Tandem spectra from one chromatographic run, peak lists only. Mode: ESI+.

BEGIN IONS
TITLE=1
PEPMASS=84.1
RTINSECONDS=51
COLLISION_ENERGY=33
83.9 100
END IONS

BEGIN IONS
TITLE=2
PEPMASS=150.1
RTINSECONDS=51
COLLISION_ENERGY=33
150.0 100
133.0 4
131.9 11
131.2 6
130.1 1
123.1 18
122.1 2
121.0 3
118.9 1
113.1 1
106.9 1
104.9 1
104.0 1
102.9 2
102.1 1
END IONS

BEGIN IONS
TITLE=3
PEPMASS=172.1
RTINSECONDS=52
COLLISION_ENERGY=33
127.9 4
125.9 5
84.9 2
83.9 100
END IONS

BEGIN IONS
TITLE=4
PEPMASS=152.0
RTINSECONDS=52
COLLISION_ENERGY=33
152.1 8
134.9 100
134.0 6
133.0 8
124.0 12
123.0 45
109.0 2
89.2 2
END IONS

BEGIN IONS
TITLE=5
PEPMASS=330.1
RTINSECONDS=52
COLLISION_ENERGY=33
312.7 12
295.0 100
277.0 9
259.1 38
241.1 5
217.1 2
162.9 3
END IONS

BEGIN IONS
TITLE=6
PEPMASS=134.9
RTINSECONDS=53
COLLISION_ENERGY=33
135.0 10
117.0 12
116.0 6
106.7 36
88.9 100
END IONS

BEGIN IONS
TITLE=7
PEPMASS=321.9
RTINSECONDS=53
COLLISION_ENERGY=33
278.0 100
END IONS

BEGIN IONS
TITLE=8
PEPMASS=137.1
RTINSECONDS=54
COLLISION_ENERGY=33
136.9 9
136.0 100
END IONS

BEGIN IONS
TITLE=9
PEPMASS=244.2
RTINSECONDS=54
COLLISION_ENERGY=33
235.7 4
227.0 9
226.1 7
225.1 7
216.3 8
215.2 44
114.9 2
85.1 5
83.9 100
82.1 2
END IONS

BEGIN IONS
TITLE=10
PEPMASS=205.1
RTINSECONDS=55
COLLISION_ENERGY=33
197.2 2
188.1 7
187.1 100
186.1 40
184.2 5
177.0 2
170.0 33
169.0 8
149.1 7
83.9 6
END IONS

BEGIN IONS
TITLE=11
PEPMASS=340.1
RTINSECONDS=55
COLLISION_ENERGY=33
322.2 100
305.0 6
304.3 11
287.0 15
279.0 2
218.1 12
205.0 2
189.1 31
174.9 46
171.0 8
156.9 6
135.8 5
END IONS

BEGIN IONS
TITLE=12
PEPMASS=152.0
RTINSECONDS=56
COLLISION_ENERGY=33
151.9 100
136.0 3
135.0 34
134.2 4
132.9 3
124.1 2
122.9 10
110.0 3
108.8 1
89.0 1
END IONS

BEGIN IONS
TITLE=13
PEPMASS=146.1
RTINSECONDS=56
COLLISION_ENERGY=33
145.9 100
129.0 31
128.0 62
127.1 7
110.9 1
103.8 42
86.9 50
85.9 14
60.0 7
END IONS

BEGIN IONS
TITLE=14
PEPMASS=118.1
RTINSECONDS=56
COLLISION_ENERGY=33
117.9 33
71.9 100
END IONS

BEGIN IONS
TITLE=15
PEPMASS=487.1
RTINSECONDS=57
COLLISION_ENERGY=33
244.0 100
END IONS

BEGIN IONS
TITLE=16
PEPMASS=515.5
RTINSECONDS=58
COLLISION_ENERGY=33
498.5 6
497.4 22
484.3 4
473.4 2
472.4 9
470.4 6
469.4 22
459.4 7
458.3 33
433.4 5
432.4 23
342.2 19
341.2 100
310.2 3
298.2 4
297.3 9
285.3 2
284.2 13
258.2 8
END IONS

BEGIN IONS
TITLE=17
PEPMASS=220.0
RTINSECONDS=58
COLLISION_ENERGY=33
203.1 2
202.0 6
201.3 3
175.1 10
174.1 100
170.1 2
END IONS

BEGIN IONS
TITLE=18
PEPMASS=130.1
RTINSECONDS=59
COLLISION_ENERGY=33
130.0 100
112.9 2
111.9 9
110.9 7
102.0 1
100.9 1
85.0 15
84.0 3
82.9 1
73.9 1
END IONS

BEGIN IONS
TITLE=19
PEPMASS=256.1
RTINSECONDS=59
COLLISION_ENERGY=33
123.9 100
END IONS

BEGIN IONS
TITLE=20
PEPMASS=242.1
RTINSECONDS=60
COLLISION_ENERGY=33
224.9 100
END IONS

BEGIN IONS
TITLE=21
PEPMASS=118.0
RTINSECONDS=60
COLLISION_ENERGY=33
117.9 100
100.9 3
100.0 6
99.0 4
72.0 91
END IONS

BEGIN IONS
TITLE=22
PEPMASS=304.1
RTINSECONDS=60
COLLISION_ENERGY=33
287.1 100
286.4 50
285.3 4
199.0 24
141.1 2
END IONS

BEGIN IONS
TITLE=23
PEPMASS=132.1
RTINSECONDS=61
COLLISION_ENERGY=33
132.0 100
115.1 1
114.0 6
113.0 2
86.9 5
86.1 1
85.0 1
68.9 4
END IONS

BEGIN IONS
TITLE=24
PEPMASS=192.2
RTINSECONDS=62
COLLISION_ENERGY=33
175.1 6
174.2 100
156.1 9
END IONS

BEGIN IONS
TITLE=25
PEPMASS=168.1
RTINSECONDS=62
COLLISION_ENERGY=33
149.9 100
END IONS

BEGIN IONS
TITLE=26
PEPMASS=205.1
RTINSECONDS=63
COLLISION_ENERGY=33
188.0 8
187.0 100
186.1 39
170.1 31
169.0 7
149.0 9
END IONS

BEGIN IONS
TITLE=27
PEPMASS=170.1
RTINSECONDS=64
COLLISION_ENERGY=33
152.9 29
141.0 6
123.9 100
END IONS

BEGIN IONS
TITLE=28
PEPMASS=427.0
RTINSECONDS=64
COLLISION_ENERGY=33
148.9 100
131.9 10
130.0 17
END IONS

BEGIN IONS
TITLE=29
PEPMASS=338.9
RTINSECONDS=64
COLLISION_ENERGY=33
170.0 100
153.1 5
124.0 7
END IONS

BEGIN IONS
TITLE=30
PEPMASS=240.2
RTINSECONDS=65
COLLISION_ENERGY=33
223.1 4
212.2 5
211.2 34
198.1 15
197.1 100
END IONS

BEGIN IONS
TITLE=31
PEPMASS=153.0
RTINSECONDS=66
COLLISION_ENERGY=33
135.8 100
125.1 4
106.9 31
END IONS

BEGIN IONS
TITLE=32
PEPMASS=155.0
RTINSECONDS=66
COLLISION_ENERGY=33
137.9 75
136.9 100
108.9 22
107.9 29
107.0 8
END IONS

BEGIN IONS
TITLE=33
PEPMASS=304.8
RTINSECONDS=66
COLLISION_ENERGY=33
153.0 100
136.0 7
END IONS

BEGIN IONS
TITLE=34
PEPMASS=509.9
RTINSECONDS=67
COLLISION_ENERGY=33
358.1 100
314.1 3
268.0 4
263.0 4
END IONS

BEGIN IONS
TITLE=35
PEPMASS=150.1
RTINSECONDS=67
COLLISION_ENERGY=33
150.1 3
132.9 100
132.0 26
129.8 3
123.1 4
105.9 3
103.9 31
END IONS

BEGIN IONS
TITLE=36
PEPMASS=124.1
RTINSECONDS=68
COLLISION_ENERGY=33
124.0 100
106.9 4
106.1 1
95.0 1
78.9 1
67.9 1
END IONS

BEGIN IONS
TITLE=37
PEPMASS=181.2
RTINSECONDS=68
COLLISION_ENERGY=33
164.0 6
163.0 27
161.9 9
160.9 3
149.0 9
136.1 3
135.0 29
134.0 100
133.0 62
132.1 4
END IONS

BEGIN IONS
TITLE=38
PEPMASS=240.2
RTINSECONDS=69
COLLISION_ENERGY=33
223.1 4
211.1 10
198.1 12
197.2 100
END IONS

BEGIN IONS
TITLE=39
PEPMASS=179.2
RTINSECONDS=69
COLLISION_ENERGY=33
162.1 5
149.9 4
148.9 9
148.0 100
130.0 5
121.9 8
END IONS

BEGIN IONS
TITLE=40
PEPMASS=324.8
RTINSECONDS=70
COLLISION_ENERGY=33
307.0 65
305.9 23
304.0 3
297.4 5
296.0 7
294.5 8
293.1 5
292.3 12
289.1 6
288.5 6
283.3 4
279.9 5
274.0 7
269.3 4
245.0 4
240.2 5
239.3 17
235.5 5
227.2 4
216.1 6
213.1 14
185.2 5
176.2 7
164.3 4
163.2 100
162.0 5
113.1 5
96.8 22
END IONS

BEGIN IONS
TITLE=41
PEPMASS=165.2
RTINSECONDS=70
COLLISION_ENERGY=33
134.1 5
132.9 100
131.9 16
131.0 13
129.9 2
121.1 9
120.0 3
106.9 43
105.9 20
85.1 6
83.9 6
END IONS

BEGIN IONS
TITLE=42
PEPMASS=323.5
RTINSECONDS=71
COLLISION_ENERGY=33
320.4 5
307.2 7
306.5 23
305.8 38
304.9 75
304.2 9
301.8 5
296.0 18
294.8 100
292.1 10
291.2 8
288.5 8
287.6 33
286.7 15
280.6 23
279.0 16
278.3 13
277.1 27
275.3 5
262.9 5
256.9 5
234.3 8
233.3 6
227.0 11
192.4 5
163.0 19
111.9 13
100.0 7
END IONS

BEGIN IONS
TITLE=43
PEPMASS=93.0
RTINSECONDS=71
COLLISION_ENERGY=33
92.9 100
82.9 10
75.0 11
65.0 3
56.8 1
END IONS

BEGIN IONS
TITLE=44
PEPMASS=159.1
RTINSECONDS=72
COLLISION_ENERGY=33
159.0 100
143.9 1
142.1 1
140.9 1
132.1 1
117.9 3
END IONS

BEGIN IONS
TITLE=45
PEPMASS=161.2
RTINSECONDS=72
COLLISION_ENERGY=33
161.0 100
158.8 1
146.3 6
145.2 2
144.1 5
142.7 4
141.8 2
133.9 5
133.0 5
132.0 7
128.0 1
120.1 3
119.0 3
116.9 2
114.8 2
114.1 1
90.7 1
END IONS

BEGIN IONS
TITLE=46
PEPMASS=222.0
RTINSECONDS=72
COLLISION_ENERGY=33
204.8 17
204.1 9
203.3 3
186.8 100
168.9 11
112.9 11
END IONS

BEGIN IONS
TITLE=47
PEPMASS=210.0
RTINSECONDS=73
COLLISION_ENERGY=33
193.0 100
175.0 5
END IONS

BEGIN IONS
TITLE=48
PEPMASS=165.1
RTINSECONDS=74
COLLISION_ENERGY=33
134.0 5
133.0 100
132.1 20
131.0 13
130.1 2
121.0 10
120.0 3
106.9 40
106.0 24
85.0 6
83.9 5
END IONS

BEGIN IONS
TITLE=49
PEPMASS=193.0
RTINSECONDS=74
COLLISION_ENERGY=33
183.0 3
175.9 3
175.0 100
174.1 26
163.9 4
147.0 9
145.8 4
135.2 4
END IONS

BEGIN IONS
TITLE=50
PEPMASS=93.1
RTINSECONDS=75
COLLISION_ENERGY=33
93.0 100
74.9 18
56.9 1
END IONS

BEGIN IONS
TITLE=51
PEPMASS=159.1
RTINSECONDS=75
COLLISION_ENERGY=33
159.0 100
143.9 1
142.0 1
141.0 1
140.1 1
132.1 2
123.0 1
117.9 4
104.1 1
102.1 1
57.8 1
END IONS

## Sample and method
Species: Nicotiana tabacum
Material: leaf
Method: LC-MS positive ion mode, Thermo LTQ
Strain: White Burley
Dataset: M-CMV infected Nicotiana tabacum
